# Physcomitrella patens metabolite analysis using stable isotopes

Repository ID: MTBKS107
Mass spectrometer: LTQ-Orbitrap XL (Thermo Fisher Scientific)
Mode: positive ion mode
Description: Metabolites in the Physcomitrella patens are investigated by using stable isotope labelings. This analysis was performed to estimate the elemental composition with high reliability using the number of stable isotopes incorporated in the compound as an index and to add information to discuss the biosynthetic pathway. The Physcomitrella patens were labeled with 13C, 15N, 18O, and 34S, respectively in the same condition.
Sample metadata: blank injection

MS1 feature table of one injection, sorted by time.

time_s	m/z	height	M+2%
3278	1030.317	3.1e4	-
3278	854.246	3.0e4	-
3278	466.301	2.6e4	-
3278	1177.358	2.5e4	-
3278	882.671	2.4e4	-
3278	480.281	2.0e4	-
3278	1002.286	1.9e4	-
3278	594.436	1.7e4	-
3278	750.414	1.6e4	-
3278	534.328	1.6e4	-
3278	690.479	1.6e4	-
3278	558.473	1.4e4	-
3278	440.286	1.3e4	-
3278	550.322	1.3e4	-
3278	668.582	1.2e4	-
3278	733.530	1.2e4	-
3278	471.369	1.2e4	-
3278	832.599	1.2e4	-
3278	506.405	1.1e4	-
3278	542.478	1.1e4	-
3278	970.704	1.1e4	-
3278	608.364	1.1e4	-
3278	628.479	1.1e4	-
3278	612.359	9.8e3	-
3278	675.488	9.2e3	-
3280	820.474	3.2e4	-
3280	568.548	3.0e4	-
3280	494.296	2.3e4	-
3280	604.442	2.3e4	-
3280	653.366	2.1e4	-
3280	744.561	2.0e4	-
3280	556.333	1.9e4	-
3280	520.312	1.9e4	-
3280	658.439	1.8e4	-
3280	540.338	1.8e4	-
3280	728.568	1.5e4	-
3280	519.408	1.5e4	-
3280	473.324	1.3e4	-
3280	406.280	1.3e4	-
3280	446.275	1.3e4	-
3280	1220.346	1.3e4	-
3280	450.306	1.2e4	-
3280	490.301	1.2e4	-
3280	642.567	1.2e4	-
3280	772.592	1.1e4	-
3280	1323.396	9.2e3	-
3280	895.495	8.7e3	-
3283	534.400	2.9e4	-
3283	488.358	2.0e4	-
3283	435.368	1.4e4	-
3283	534.436	1.4e4	-
3283	523.360	1.4e4	-
3283	661.449	1.3e4	-
3283	515.442	1.3e4	-
3283	532.354	1.0e4	-
3283	598.504	1.0e4	-
3286	480.369	2.7e4	-
3286	651.407	1.5e4	-
3286	514.323	1.0e4	-
3286	605.401	1.0e4	-
3288	788.574	1.8e4	-
3288	476.394	1.6e4	-
3288	578.463	1.1e4	-
3291	610.577	8.1e3	-
3294	834.557	2.9e4	-
3294	732.526	2.8e4	-
3294	476.358	2.8e4	-
3294	588.447	2.7e4	-
3294	1075.307	2.5e4	-
3294	472.436	2.4e4	-
3294	684.541	2.4e4	-
3294	593.401	2.3e4	-
3294	862.588	1.8e4	-
3294	821.475	1.7e4	-
3294	488.395	1.6e4	-
3294	484.436	1.6e4	-
3294	429.297	1.6e4	-
3294	376.233	1.5e4	-
3294	670.562	1.5e4	-
3294	670.525	1.5e4	-
3294	1339.606	1.4e4	-
3294	792.510	1.4e4	-
3294	554.317	1.3e4	-
3294	737.480	1.2e4	-
3294	688.463	1.2e4	-
3294	570.348	1.1e4	-
3294	672.435	1.1e4	-
3294	538.358	1.1e4	-
3294	839.512	1.1e4	-
3294	562.431	1.1e4	-
3294	448.363	1.1e4	-
3294	734.504	1.1e4	-
3294	592.369	1.0e4	-
3294	481.313	9.8e3	-
3296	957.692	2.6e4	-
3296	746.542	2.6e4	-
3296	985.723	2.0e4	-
3296	617.423	2.0e4	-
3296	640.499	1.9e4	-
3296	656.509	1.8e4	-
